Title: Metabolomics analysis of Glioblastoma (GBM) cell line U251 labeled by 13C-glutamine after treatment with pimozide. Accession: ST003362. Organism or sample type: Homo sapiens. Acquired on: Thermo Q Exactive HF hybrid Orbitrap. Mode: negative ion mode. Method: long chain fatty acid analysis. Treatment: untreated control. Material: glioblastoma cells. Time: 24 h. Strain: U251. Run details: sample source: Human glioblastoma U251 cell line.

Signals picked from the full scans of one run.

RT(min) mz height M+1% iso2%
13.67 429.179 5.6e4 - -
13.67 265.011 5.5e4 - -
13.67 489.253 1.5e5 37 -
13.67 370.297 1.1e5 - -
13.67 646.563 8.5e4 62 -
13.67 286.995 6.8e4 - -
13.67 465.018 5.6e4 - -
13.68 655.552 1.2e5 - -
13.68 623.418 1.2e5 - -
13.68 353.142 9.0e4 - -
13.68 240.991 7.4e4 - -
13.68 327.254 7.3e4 - -
13.68 415.164 5.8e4 - -
13.68 543.296 2.0e5 38 -
13.68 299.223 2.8e5 23 -
13.68 257.230 1.9e5 - -
13.68 196.025 1.5e5 - -
13.68 283.002 7.5e4 - -
13.68 273.134 7.5e4 - -
13.68 259.237 6.3e4 - -
13.68 485.202 5.6e4 - -
13.68 452.323 3.7e5 29 -
13.68 529.280 2.7e5 32 -
13.68 479.360 2.5e5 28 -
13.68 358.948 1.1e5 - -
13.68 271.119 5.8e4 - -
13.68 186.999 5.7e4 - -
13.68 283.021 5.6e4 - -
13.68 529.423 8.3e4 - -
13.68 211.098 6.6e4 - -
13.68 663.027 5.8e4 - -
13.69 452.357 1.5e5 - -
13.69 477.344 7.1e4 - -
13.69 207.007 6.6e4 - -
13.69 367.231 6.3e4 - -
13.69 413.328 1.5e5 19 -
13.69 485.329 6.6e4 - -
13.69 421.957 6.4e4 - -
13.69 315.008 6.0e4 - -
13.69 245.003 6.3e4 - -
13.69 244.987 6.0e4 - -
13.69 606.378 8.2e4 - -
13.69 188.998 6.2e4 - -
13.70 362.941 1.7e5 - -
13.70 559.305 9.9e4 - -
13.70 404.953 2.4e5 - -
13.70 719.570 1.1e5 55 -
13.70 257.005 7.6e4 - -
13.70 291.007 2.1e5 - -
13.70 582.158 6.6e4 - -
13.70 443.301 1.9e5 - -
13.71 231.088 5.7e4 - -
13.71 345.156 5.7e4 - -
13.71 467.339 1.2e5 - -
13.71 669.401 5.8e4 - -
13.71 457.317 1.1e5 - -
13.72 355.286 1.8e5 26 -
13.72 194.989 8.1e4 - -
13.72 220.960 6.8e4 - -
13.72 406.326 1.1e5 - -
13.72 351.203 5.6e4 - -
13.72 285.244 2.9e5 20 -
13.72 420.341 8.9e4 - -
13.72 213.016 6.1e4 - -
13.73 419.338 3.5e5 - -
13.73 393.305 3.3e5 20 25
13.73 299.259 3.0e5 18 -
13.73 366.250 1.6e5 - -
13.73 541.350 8.3e4 - -
13.73 245.103 8.0e4 - -
13.73 325.275 6.5e4 - -
13.73 667.535 6.2e4 - -
13.73 412.193 5.5e4 - -
13.73 379.289 2.8e5 21 -
13.73 358.242 7.1e4 - -
13.73 381.293 8.6e4 - -
13.74 374.282 6.6e4 - -
13.74 548.380 5.8e4 - -
13.74 568.371 5.5e4 - -
13.74 367.246 2.8e5 22 -
13.74 364.939 8.0e4 - -
13.74 617.425 5.5e4 - -
13.74 397.334 1.0e5 - -
13.74 429.195 8.3e4 - -
13.74 321.244 3.4e5 23 -
13.74 276.992 1.6e5 - -
13.74 585.502 6.1e4 - -
13.75 583.495 2.8e5 - -
13.75 360.944 2.1e5 - -
13.75 615.426 1.3e5 39 -
13.75 642.444 1.2e5 - -
13.75 437.025 6.9e4 - -
13.75 223.134 5.9e4 - -
13.75 192.990 5.5e4 - -
13.75 255.234 1.5e5 - -
13.75 409.278 8.7e4 - -
13.75 584.499 1.1e5 - -
13.75 228.991 6.9e4 - -
13.76 309.244 2.1e5 22 -
13.76 640.474 1.5e5 - -
